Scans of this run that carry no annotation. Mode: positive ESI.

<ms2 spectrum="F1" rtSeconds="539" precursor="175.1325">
<mzs>115.0533 128.0610 117.0691 95.0842 133.0342 129.0686 116.0568 131.0843 155.0614 115.0082 158.0694 153.0186 109.0116 118.0729</mzs>
<intensities>100 65 62 29 28 27 25 23 21 21 21 17 16 15</intensities>
</ms2>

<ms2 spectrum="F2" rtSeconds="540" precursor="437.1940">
<mzs>437.1931 228.1596 303.1205 182.1539 229.1628 227.1738 109.0997 304.1263 152.1421 127.1122 242.1740 183.1557</mzs>
<intensities>100 29 7 7 6 2 2 2 2 1 1 1</intensities>
</ms2>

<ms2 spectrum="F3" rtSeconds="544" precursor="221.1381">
<mzs>191.0839 192.0910 105.0703 189.0683 119.0458 103.0510 96.9362 95.0834 202.0765 115.0527 179.0981 142.0395 117.0691 106.0734</mzs>
<intensities>100 58 49 32 23 21 18 17 17 16 16 16 15 15</intensities>
</ms2>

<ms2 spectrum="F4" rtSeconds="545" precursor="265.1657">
<mzs>192.0935 107.0851 105.0694 135.0803 191.0849 183.0913 184.0946 128.0616 119.0852 133.1013 115.0236 155.0614 123.0910 132.0034</mzs>
<intensities>100 73 57 45 44 41 35 33 32 23 22 22 22 21</intensities>
</ms2>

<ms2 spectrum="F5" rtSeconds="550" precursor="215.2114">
<mzs>191.0865 158.1903 165.0706 192.0931 156.0608 115.0541 98.0604 189.0720 152.0613 107.0477 114.0904 111.0440 142.0396 157.0580</mzs>
<intensities>100 50 29 28 26 25 25 25 24 23 23 22 20 19</intensities>
</ms2>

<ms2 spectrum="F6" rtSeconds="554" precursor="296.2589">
<mzs>220.0887 95.0845 192.0935 105.0673 142.0402 107.0860 130.9990 294.2186 115.0545 165.0725 136.9314 115.9646 117.9580 171.1060</mzs>
<intensities>100 36 25 24 23 22 22 20 18 18 18 17 17 17</intensities>
</ms2>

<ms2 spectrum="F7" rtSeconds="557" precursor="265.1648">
<mzs>213.0911 135.0437 107.0478 152.0622 165.0693 239.1081 167.0869 195.0796 214.0931 177.0714 103.0530 191.0851 123.0430 136.0460</mzs>
<intensities>100 85 62 22 17 16 16 14 11 11 10 10 10 9</intensities>
</ms2>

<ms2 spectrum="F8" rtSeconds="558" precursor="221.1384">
<mzs>191.0865 192.0915 189.0698 105.0681 115.0522 190.0777 165.0659 140.9818 118.9470 156.8842 98.8947 176.0634 200.0424 164.9855</mzs>
<intensities>100 29 28 26 20 19 18 17 14 14 13 13 12 12</intensities>
</ms2>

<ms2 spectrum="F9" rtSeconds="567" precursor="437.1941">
<mzs>437.1930 228.1597 297.2416 303.1213 130.0651 120.0806 215.2126 229.1624 259.0955 304.1250 152.1429 119.0839 182.1539 170.0614</mzs>
<intensities>100 15 5 5 3 2 2 2 2 2 2 1 1 1</intensities>
</ms2>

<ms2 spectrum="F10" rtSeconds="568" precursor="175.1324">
<mzs>115.0526 128.0602 117.0684 155.0630 157.0659 116.9812 98.9765 131.0841 143.0732 106.0776 103.0544 129.0724 170.0085 173.1245</mzs>
<intensities>100 87 27 26 23 22 20 19 17 15 15 14 13 13</intensities>
</ms2>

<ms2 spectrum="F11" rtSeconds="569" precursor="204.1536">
<mzs>105.0686 128.0644 115.0527 138.9639 189.0685 202.0821 124.9622 105.0449 190.0771 165.0694 191.0862 155.0850 126.9610 132.0801</mzs>
<intensities>100 93 83 79 65 53 52 51 51 47 47 45 44 43</intensities>
</ms2>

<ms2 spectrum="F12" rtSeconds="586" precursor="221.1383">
<mzs>191.0854 192.0913 105.0694 204.0935 100.0231 145.0659 165.0706 190.0783 202.0766 115.0549 189.0694 127.0335 203.0824 140.0362</mzs>
<intensities>100 17 14 13 12 12 11 10 10 10 9 9 9 8</intensities>
</ms2>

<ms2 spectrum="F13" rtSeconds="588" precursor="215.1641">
<mzs>191.0840 98.0587 165.0708 192.0927 115.0524 105.0692 201.0726 145.0834 156.0662 153.1363 155.0757 130.8995 119.0519 147.0571</mzs>
<intensities>100 34 31 27 26 26 25 25 25 22 20 19 18 18</intensities>
</ms2>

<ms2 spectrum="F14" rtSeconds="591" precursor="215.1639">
<mzs>115.0526 191.0855 117.0697 105.0685 129.0707 131.0867 141.0707 128.0598 127.0522 192.0893 143.0875 107.0479 171.0827 165.0692</mzs>
<intensities>100 81 67 50 49 42 39 38 35 33 32 29 27 25</intensities>
</ms2>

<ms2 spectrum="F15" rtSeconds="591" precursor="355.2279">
<mzs>355.2266 282.2775 167.0694 102.0657 136.9290 247.9536 291.2348 184.0153 192.9571 116.0549 138.0320 195.1466 238.2279 291.9041</mzs>
<intensities>100 64 27 25 25 25 23 22 21 20 20 20 19 19</intensities>
</ms2>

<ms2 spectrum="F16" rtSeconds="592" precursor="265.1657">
<mzs>136.9308 118.9199 154.9402 192.9566 210.9680 214.9901 102.9250 172.9512 140.9514 196.9800 183.0891 242.9824 184.0953 105.0683</mzs>
<intensities>100 55 35 27 20 19 12 12 10 9 9 8 8 7</intensities>
</ms2>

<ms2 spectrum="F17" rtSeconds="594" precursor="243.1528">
<mzs>105.0688 136.9302 118.9189 154.9415 103.0533 106.0717 192.9574 154.0720 122.0980 120.0810 98.0587 210.9681</mzs>
<intensities>100 43 16 11 10 9 7 6 5 5 5 4</intensities>
</ms2>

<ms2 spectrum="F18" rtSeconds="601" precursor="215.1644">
<mzs>191.0837 192.0922 138.1279 126.0471 105.0684 203.0862 165.0699 114.0896 135.0294 128.0643 103.0521 145.0483 211.1180 144.0207</mzs>
<intensities>100 65 38 26 26 24 24 23 23 21 19 19 19 18</intensities>
</ms2>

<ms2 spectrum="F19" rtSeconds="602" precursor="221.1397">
<mzs>191.0864 192.0914 105.0687 189.0699 165.0706 190.0742 140.0325 115.0533 205.0942 219.0799 97.9904 133.0863 106.0630 119.0483</mzs>
<intensities>100 52 26 15 14 11 10 10 10 10 9 9 8 8</intensities>
</ms2>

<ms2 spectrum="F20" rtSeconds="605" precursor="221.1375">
<mzs>191.0858 105.0684 202.0762 192.0948 190.0775 203.0848 141.9338 193.1007 116.0587 121.1047 103.0531 101.9489 126.9701 105.0439</mzs>
<intensities>100 21 17 15 14 12 11 11 11 10 9 9 9 9</intensities>
</ms2>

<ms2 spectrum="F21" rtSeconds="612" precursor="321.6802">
<mzs>295.6833 304.6843 248.1420 296.1805 197.1032 321.6805 282.1787 217.1343 235.1386 234.1250 305.1874 264.1625 198.1227 239.1384</mzs>
<intensities>100 56 51 45 44 43 34 29 28 28 28 27 27 27</intensities>
</ms2>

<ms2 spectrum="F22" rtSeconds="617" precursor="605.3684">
<mzs>133.0853 124.0796 102.0663 177.1122 146.0930 117.0902 168.1069 155.0984 144.0760 221.1383 166.0900 199.1250 99.0793 188.1032</mzs>
<intensities>100 64 57 53 41 25 21 19 17 16 13 11 10 10</intensities>
</ms2>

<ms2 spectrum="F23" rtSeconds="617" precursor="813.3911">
<mzs>133.0853 102.0665 124.0799 177.1117 117.0900 144.0762 146.0923 99.0794 115.0747 166.0905 221.1395 168.1062 155.0971 210.1160</mzs>
<intensities>100 64 62 47 38 29 27 20 20 19 17 17 13 12</intensities>
</ms2>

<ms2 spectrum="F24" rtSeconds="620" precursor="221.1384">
<mzs>191.0847 115.0550 95.0892 204.0440 192.0917 189.0714 190.0772 117.0702 142.0430 202.0775 120.0924 136.9261 219.0811 120.0792</mzs>
<intensities>100 22 14 13 13 12 12 11 11 10 9 9 9 8</intensities>
</ms2>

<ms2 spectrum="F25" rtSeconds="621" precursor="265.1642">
<mzs>191.0859 192.0922 183.0907 105.0698 220.0860 207.0498 104.0489 261.1398 184.0952 127.0529 129.0702 127.9732 186.8821 115.0546</mzs>
<intensities>100 84 64 50 42 36 35 32 31 29 29 26 25 23</intensities>
</ms2>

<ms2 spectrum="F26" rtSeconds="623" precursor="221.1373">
<mzs>191.0860 192.0919 190.0762 105.0731 120.0816 115.0254 165.0679 103.0517 120.9099 149.0426 116.0622 104.9695 115.0539 102.0186</mzs>
<intensities>100 28 19 17 14 14 13 11 10 10 9 9 9 9</intensities>
</ms2>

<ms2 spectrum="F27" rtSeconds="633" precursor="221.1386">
<mzs>191.0862 105.0691 95.0833 128.0564 193.0994 107.0487 192.0930 189.0705 106.0716 155.9725 120.0183 95.0142 209.1181 164.1186</mzs>
<intensities>100 36 22 20 16 16 16 15 14 13 11 11 11 10</intensities>
</ms2>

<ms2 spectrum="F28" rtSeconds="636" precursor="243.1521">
<mzs>105.0689 103.0532 120.0800 186.2220 154.0737 106.0722 98.0583 122.0946 240.0997 95.0480</mzs>
<intensities>100 24 18 10 9 9 6 6 5 4</intensities>
</ms2>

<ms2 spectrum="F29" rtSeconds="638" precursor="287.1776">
<mzs>180.0797 136.9311 154.9410 105.0689 118.9200 243.0478 270.0514 103.0534 121.1000 243.2405 117.0680 168.0794 165.9952 192.9591</mzs>
<intensities>100 75 55 49 44 35 32 24 23 21 21 20 19 19</intensities>
</ms2>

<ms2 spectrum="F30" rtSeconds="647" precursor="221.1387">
<mzs>191.0851 192.0926 142.0409 197.0229 202.0781 155.0108 124.9799 174.9889 135.0906 98.9499 203.0855 110.1009 140.0465 118.0722</mzs>
<intensities>100 30 16 11 11 10 9 9 8 8 8 7 7 7</intensities>
</ms2>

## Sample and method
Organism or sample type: Photorhabdus or Xenorhabdus
Acquired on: impact
Preparation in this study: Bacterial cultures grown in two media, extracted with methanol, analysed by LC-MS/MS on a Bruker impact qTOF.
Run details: extract: methanol; method: Bruker impact qTOF LC-MS/MS; material: bacterial culture extract
Title: PhotoXeno Thai screen
Repository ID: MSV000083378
